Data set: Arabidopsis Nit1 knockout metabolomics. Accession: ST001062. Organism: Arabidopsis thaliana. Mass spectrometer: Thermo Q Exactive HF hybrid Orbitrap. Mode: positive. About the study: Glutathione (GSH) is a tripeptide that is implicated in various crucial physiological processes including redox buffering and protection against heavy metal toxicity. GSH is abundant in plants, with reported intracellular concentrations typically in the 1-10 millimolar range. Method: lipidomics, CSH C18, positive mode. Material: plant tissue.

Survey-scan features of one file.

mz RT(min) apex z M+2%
147.0763 0.38 5.4e7 1 -
130.0499 0.38 4.0e7 - -
414.1613 0.38 1.3e7 1 -
399.1219 0.38 9.9e6 1 -
258.1101 0.38 6.2e6 - -
212.0587 0.38 6.2e6 - -
196.0638 0.39 3.8e8 1 4
234.0198 0.39 1.2e8 1 9
311.1271 0.39 8.0e7 - -
595.1657 0.39 1.6e7 1 7
207.0653 0.39 1.3e7 1 -
225.0758 0.39 1.3e7 1 -
381.0798 0.39 1.2e7 1 -
579.1710 0.39 9.5e6 1 9
360.1653 0.39 8.1e6 1 -
360.1501 0.39 8.1e6 1 -
314.0917 0.39 6.7e6 - -
369.1183 0.39 5.8e6 1 -
404.1553 0.39 5.2e6 1 -
633.1213 0.39 5.2e6 - -
829.2324 0.39 1.7e7 - -
441.1370 0.39 8.0e6 1 -
808.3027 0.39 7.6e6 1 12
218.0458 0.39 5.5e6 - -
411.1053 0.39 5.2e6 - -
813.2578 0.39 5.2e6 1 -
425.0846 0.40 2.9e7 1 6
358.0900 0.40 1.8e7 1 7
381.0948 0.40 1.7e7 1 7
631.1428 0.40 8.6e6 1 9
277.1661 0.40 2.8e7 1 1
271.9757 0.40 8.3e6 - -
139.9148 0.40 7.8e6 - -
317.1151 0.40 5.5e6 1 -
131.1292 0.41 1.3e8 1 -
132.1325 0.41 8.0e6 - -
290.8474 0.41 7.3e6 - -
252.0456 0.41 5.3e6 1 8
184.0194 0.42 2.0e7 1 5
146.0635 0.42 7.4e7 1 5
163.1230 0.42 3.0e7 1 -
457.1109 0.44 2.0e8 1 8
425.1573 0.44 1.1e7 1 6
436.1815 0.45 8.4e7 1 4
130.1591 0.45 2.9e7 1 -
155.1543 0.45 2.1e7 1 -
207.1381 0.45 9.0e6 1 -
160.0758 0.45 8.2e6 1 3
829.2323 0.45 7.9e6 1 17
808.3029 0.45 7.5e6 1 12
464.2129 0.45 6.4e6 1 -
517.2033 0.45 5.8e6 1 -
575.1762 0.45 5.6e6 1 10
239.0915 0.45 5.2e6 - -
441.1369 0.46 4.0e7 1 4
164.0199 0.46 1.2e7 1 10
215.9916 0.46 6.4e6 - -
336.1081 0.46 5.2e6 1 -
178.0356 0.47 5.2e8 1 10
202.1262 0.47 3.4e7 1 4
223.0935 0.47 1.5e7 1 10
374.0640 0.47 7.3e6 1 -
179.0348 0.47 5.9e6 - -
192.0513 0.48 6.7e7 1 9
197.1175 0.48 2.4e7 1 -
186.2218 0.49 1.2e7 1 -
244.1910 0.50 1.8e7 1 -
226.1804 0.50 1.5e7 1 -
206.0671 0.50 8.1e6 1 8
171.1493 0.52 1.7e7 1 -
220.0827 0.53 2.8e7 1 8
228.1961 0.56 5.4e7 1 1
250.1780 0.56 8.8e6 1 -
273.2539 0.56 8.4e6 1 1
266.1520 0.56 6.6e6 1 7
173.1651 0.56 5.5e6 1 -
234.0983 0.58 1.5e8 1 9
158.0272 0.61 8.0e6 - -
340.2486 0.65 8.0e6 1 2
1049.3266 0.66 7.8e6 2 -
1049.0762 0.66 6.4e6 2 -
432.2384 0.69 1.2e7 1 4
460.2698 0.69 1.1e7 1 5
415.2118 0.69 9.0e6 1 4
341.2803 0.73 3.8e7 1 2
376.3060 0.76 8.5e6 - -
191.1796 0.76 8.2e6 - -
360.3112 0.76 5.8e6 - -
158.0272 0.89 7.0e6 - -
286.2743 1.01 1.0e7 1 1
452.3222 1.02 1.2e7 1 4
313.1437 1.11 1.0e7 1 3
358.2016 1.11 5.8e6 1 3
269.2014 1.15 2.4e7 1 2
399.2510 1.20 7.0e6 1 3
149.0235 1.20 6.2e7 1 -
279.1593 1.21 9.2e7 1 2
301.1413 1.21 2.6e7 1 2
324.2172 1.21 2.3e7 1 2
205.0861 1.21 1.6e7 1 1
466.2934 1.26 1.0e7 1 4
502.3168 1.31 1.5e7 1 7
530.3483 1.31 8.4e6 1 8
485.2902 1.31 7.7e6 1 7
375.2511 1.67 6.6e6 1 3
158.0272 1.69 8.7e6 - -
510.3560 1.71 7.0e7 1 5
532.3379 1.71 1.1e7 1 5
331.1907 1.83 5.5e6 1 3
502.3168 1.89 2.8e8 1 6
485.2901 1.89 1.1e8 1 6
530.3481 1.89 1.0e8 1 7
507.2718 1.89 3.0e7 1 6
337.2012 1.89 7.5e6 1 4
572.3952 1.89 7.4e6 1 11
991.5551 1.89 7.1e6 1 25
523.2462 1.89 5.3e6 1 10
798.4925 1.97 7.8e6 1 13
530.3482 1.98 2.2e7 1 7
991.5552 1.98 7.6e6 1 24
485.2902 1.99 4.7e7 1 6
601.4256 2.18 2.1e7 1 9
583.4154 2.18 7.2e6 1 11
485.2904 2.21 1.0e7 1 7
600.4177 2.27 6.0e6 - -
601.4253 2.27 1.9e7 1 10
583.4154 2.27 1.8e7 1 10
623.4079 2.27 5.5e6 1 9
565.4048 2.28 5.3e6 1 9
485.2904 2.31 5.5e6 1 6
312.3628 2.38 6.9e6 1 3
601.4256 2.40 7.6e7 1 10
583.4155 2.40 2.7e7 1 10
297.2792 2.40 1.6e7 1 2
600.4181 2.40 1.4e7 - -
565.4048 2.40 1.0e7 1 9
623.4079 2.40 8.1e6 1 9
149.0235 2.40 7.3e6 - -
270.3159 2.41 8.5e6 1 2
800.5086 2.41 1.8e7 1 12
826.5241 2.53 1.0e7 1 14
353.2666 2.58 2.3e7 1 3
331.2846 2.59 5.4e6 1 -
638.4400 2.60 9.2e6 1 7
679.4191 2.61 6.6e6 1 11
601.4259 2.62 8.2e7 1 10
583.4154 2.62 5.7e6 - -
784.4769 2.64 8.4e6 1 13
520.2832 2.73 5.7e6 1 30
228.1961 2.83 1.3e7 1 1
431.3848 2.83 5.9e6 1 4
226.1805 2.83 5.9e6 1 -
408.3090 2.83 5.8e6 1 3
149.0236 2.87 1.3e7 - -
601.4259 2.87 8.1e7 1 10
583.4152 2.87 6.4e6 1 10
149.0235 2.90 1.0e7 - -
601.4260 2.96 9.5e7 1 10
828.5400 2.96 2.6e7 1 14
583.4153 2.96 6.6e6 1 -
783.4667 2.96 5.6e6 1 -
228.1962 2.97 1.7e7 1 -
244.1911 2.97 6.8e6 1 -
367.2824 3.00 2.3e7 1 3
786.4926 3.03 3.6e7 1 13
808.4748 3.03 5.7e6 1 13
149.0236 3.05 1.4e7 - -
601.4259 3.07 4.4e7 1 10
785.4821 3.09 5.3e6 - -
585.4309 3.11 2.1e7 1 11
284.2951 3.12 2.7e7 1 2
149.0236 3.14 1.7e7 - -
381.3003 3.14 3.6e7 1 4
399.3110 3.16 9.0e6 1 5
416.3375 3.17 2.5e8 1 4
421.2927 3.17 1.6e8 1 4
339.2898 3.17 2.1e7 1 3
826.5607 3.17 5.9e6 1 14
804.5400 3.19 2.2e7 1 14
310.3109 3.20 5.5e6 1 -
601.4260 3.21 6.0e7 1 9
585.4309 3.24 8.0e6 1 10
762.4928 3.24 8.9e7 1 11
149.0236 3.24 1.9e7 - -
784.4746 3.24 1.3e7 1 -
813.5127 3.25 5.7e6 1 15
381.2979 3.27 2.6e8 1 3
359.3159 3.27 6.0e7 1 3
376.3426 3.27 5.7e7 1 3
739.6070 3.27 2.7e7 1 15
341.3054 3.27 1.2e7 1 3
824.5527 3.27 5.8e6 1 14
600.4177 3.27 5.6e6 - -
585.4309 3.32 1.2e7 1 9
789.5132 3.43 1.3e7 1 13
551.4256 3.44 3.5e8 1 10
279.1594 3.44 3.2e7 1 2
391.2847 3.45 4.6e8 1 4
149.0235 3.45 8.1e7 1 1
568.4278 3.45 2.5e7 - -
569.4336 3.45 2.0e7 1 6
478.3897 3.45 1.2e7 1 5
613.4260 3.45 9.9e6 1 12
567.4205 3.45 8.6e6 - -
413.2665 3.46 9.5e6 1 2
436.3424 3.46 6.9e6 1 3
371.3159 3.47 8.0e7 1 3
388.3426 3.47 2.7e7 1 3
636.4607 3.49 8.6e6 1 8
585.4309 3.49 6.6e6 1 11
856.5252 3.49 9.7e7 1 17
808.5530 3.49 1.5e7 1 13
872.5293 3.49 1.4e7 1 14
595.4727 3.49 1.4e7 1 8
338.3421 3.49 1.1e7 1 3
736.5008 3.51 2.4e7 1 44
741.4560 3.52 2.5e7 1 12
772.4894 3.54 5.4e6 1 -
750.5078 3.56 6.9e7 1 12
926.5853 3.57 1.8e8 1 18
585.4521 3.57 1.9e7 1 9
931.5399 3.58 6.3e7 1 17
790.5240 3.59 1.2e7 1 14
312.3264 3.63 8.4e6 1 2
351.2687 3.63 5.8e6 1 -
186.0583 3.65 1.1e7 1 -
767.4714 3.65 1.1e7 1 14
762.5166 3.65 5.8e6 1 -
231.1165 3.67 1.1e7 - -
338.3420 3.68 1.4e8 1 3
431.1792 3.68 2.8e7 1 3
360.3240 3.68 1.7e7 1 2
675.6774 3.68 1.7e7 1 12
788.5446 3.68 1.0e7 1 19
772.5496 3.68 5.7e6 1 -
755.4714 3.68 2.1e7 1 12
750.5159 3.68 1.6e7 1 13
761.4972 3.69 9.5e6 1 -
850.5968 3.69 7.5e6 1 19
791.5285 3.69 6.6e6 1 11
764.5237 3.72 1.6e7 1 12
429.3731 3.73 1.8e7 1 5
784.5497 3.73 1.1e7 1 12
858.5410 3.74 4.2e7 1 18
940.6004 3.74 6.5e6 1 19
597.4885 3.75 9.7e6 1 9
551.4256 3.76 4.7e7 1 9
149.0235 3.76 2.2e7 - -
568.4282 3.76 1.8e7 1 11
874.5451 3.76 1.2e7 1 16
740.5237 3.77 1.7e7 1 11
377.2843 3.77 1.1e7 1 4
762.5123 3.77 9.6e6 1 -
738.5163 3.79 1.8e7 1 -
743.4715 3.80 2.9e7 1 13
632.3953 3.82 9.2e6 1 10
130.1592 3.82 1.2e7 - -
774.5051 3.82 5.7e6 1 -
752.5236 3.83 8.5e7 1 12
933.5555 3.84 3.4e7 1 17
928.6003 3.85 5.9e7 1 18
419.3159 3.85 3.2e7 1 6
149.0235 3.85 2.0e7 - -
769.4859 3.85 4.2e7 1 14
818.5551 3.85 9.2e6 1 -
764.5321 3.88 3.2e9 1 14
585.4519 3.88 4.6e8 1 9
335.2582 3.88 4.2e7 1 2
191.1293 3.88 3.1e7 2 -
307.2269 3.88 3.0e7 1 -
191.1349 3.88 2.3e7 2 -
567.4414 3.88 2.2e7 1 8
191.3798 3.88 1.5e7 - -
191.3855 3.88 1.1e7 - -
747.5047 3.89 1.5e7 1 12
551.4255 3.89 2.5e7 1 12
778.5392 3.91 2.1e9 1 14
194.6311 3.91 2.2e7 2 -
194.6369 3.91 1.4e7 - -
194.8819 3.91 1.0e7 - -
194.8876 3.91 6.9e6 - -
954.6162 3.94 9.3e8 1 19
613.4832 3.94 1.1e8 1 10
238.6495 3.94 9.6e6 2 -
238.6572 3.94 6.2e6 2 -
595.4730 3.94 5.7e6 1 -
238.9002 3.94 5.3e6 - -
959.5714 3.95 1.4e7 1 23
834.5407 3.96 1.9e8 1 15
934.6414 3.97 7.8e6 1 21
130.1592 3.97 7.6e6 - -
760.5134 3.99 4.4e8 1 12
571.4729 3.99 3.3e8 1 -
743.4870 3.99 1.1e8 1 11
740.5240 3.99 1.4e7 1 16
397.3833 3.99 7.0e6 1 7
594.4735 3.99 6.7e6 - -
573.4870 4.01 1.1e8 1 8
848.5806 4.01 5.7e6 1 -
850.5450 4.01 7.7e7 1 14
818.5551 4.01 1.2e7 1 -
766.5385 4.02 5.0e7 1 12
833.5185 4.02 3.9e7 1 -
790.5474 4.02 5.5e6 1 -
736.4925 4.03 1.4e8 1 12
784.5494 4.03 8.8e6 1 14
734.5216 4.04 7.7e6 1 -
728.5239 4.05 5.5e7 1 12
783.5029 4.07 7.9e6 1 13
909.5565 4.07 6.9e6 1 15
769.4873 4.07 6.3e6 1 14
820.5500 4.07 6.1e6 1 -
279.1594 4.08 3.0e7 1 2
149.0235 4.08 2.0e7 1 -
758.4980 4.08 1.6e7 1 -
391.2847 4.08 6.4e6 1 4
205.0862 4.08 5.2e6 - -
745.4874 4.10 1.2e7 1 13
186.0583 4.10 1.1e7 1 5
935.5718 4.13 6.9e6 1 22
728.5238 4.13 4.8e7 1 11
130.1592 4.14 1.3e7 1 -
158.0272 4.15 1.1e7 1 -
754.5394 4.16 1.9e8 1 12
762.5290 4.16 1.2e8 1 15
573.4884 4.16 9.9e7 1 8
745.5029 4.16 2.9e7 1 10
930.6160 4.16 2.2e7 1 19
766.5474 4.20 9.9e8 1 13
587.4674 4.20 1.3e8 1 9
771.5017 4.20 5.7e7 1 14
335.2582 4.20 1.2e7 1 -
569.4569 4.20 1.1e7 1 -
309.2425 4.20 1.1e7 1 -
191.6332 4.20 1.0e7 2 -
191.6389 4.20 6.7e6 2 -
794.5789 4.20 6.1e6 1 17
732.5627 4.20 4.7e7 1 12
570.5097 4.20 1.1e7 1 8
195.3857 4.23 1.5e7 - -
195.3915 4.23 9.4e6 - -
802.5347 4.23 6.5e6 1 -
780.5551 4.24 2.9e9 1 14
195.1351 4.24 3.1e7 2 -
195.1409 4.24 2.0e7 2 -
474.4158 4.25 1.3e7 1 -
130.1592 4.26 9.3e6 - -
956.6313 4.27 1.7e8 1 18
616.4982 4.27 9.4e6 1 -
712.4935 4.27 5.8e6 1 -
792.5633 4.29 2.7e9 1 15
613.4832 4.29 3.9e8 1 9
335.2583 4.29 5.2e7 1 1
836.5560 4.29 3.7e7 1 18
198.1371 4.29 2.7e7 2 -
198.1430 4.29 2.0e7 2 -
797.5179 4.29 1.9e7 1 14
595.4726 4.29 1.6e7 1 -
198.3877 4.29 1.4e7 - -
775.5377 4.29 1.3e7 1 13
198.3935 4.29 9.3e6 - -
762.5290 4.32 1.9e8 1 12
573.4885 4.32 1.5e8 1 -
745.5028 4.32 5.1e7 1 13
742.5395 4.33 5.6e7 1 12
850.5973 4.33 5.4e6 1 -
130.1592 4.33 8.8e6 - -
575.5039 4.35 2.0e8 1 8
852.5608 4.35 1.5e8 1 14
835.5343 4.35 7.2e7 1 14
806.5703 4.35 5.5e7 1 12
766.5437 4.35 7.3e6 1 -
820.5969 4.35 6.7e6 1 13
768.5546 4.35 5.1e7 1 14
738.5083 4.37 4.3e8 1 11
982.6474 4.37 2.8e7 1 19
816.5170 4.37 6.3e6 1 14
730.5396 4.39 6.3e7 1 12
754.5416 4.39 2.1e7 1 -
822.5654 4.39 8.7e6 1 14
987.6027 4.39 8.0e6 1 23
149.0235 4.40 1.8e7 - -
760.5144 4.42 1.6e7 1 -
149.0236 4.43 1.8e7 - -
130.1592 4.43 1.3e7 1 -
186.0583 4.43 1.2e7 - -
747.5031 4.45 8.9e6 1 13
279.1594 4.47 3.2e7 1 2
149.0235 4.47 2.4e7 1 -
862.5723 4.47 9.0e6 1 18
391.2847 4.47 7.3e6 1 3
762.5537 4.47 6.3e6 1 -
205.0862 4.47 5.7e6 1 -
794.5706 4.49 1.3e7 1 14
846.5868 4.49 1.1e7 1 -
872.6024 4.49 6.0e6 1 15
602.4789 4.50 6.4e6 1 8
764.5444 4.51 1.6e8 1 13
575.5042 4.51 1.6e8 1 9
747.5188 4.51 4.3e7 1 12
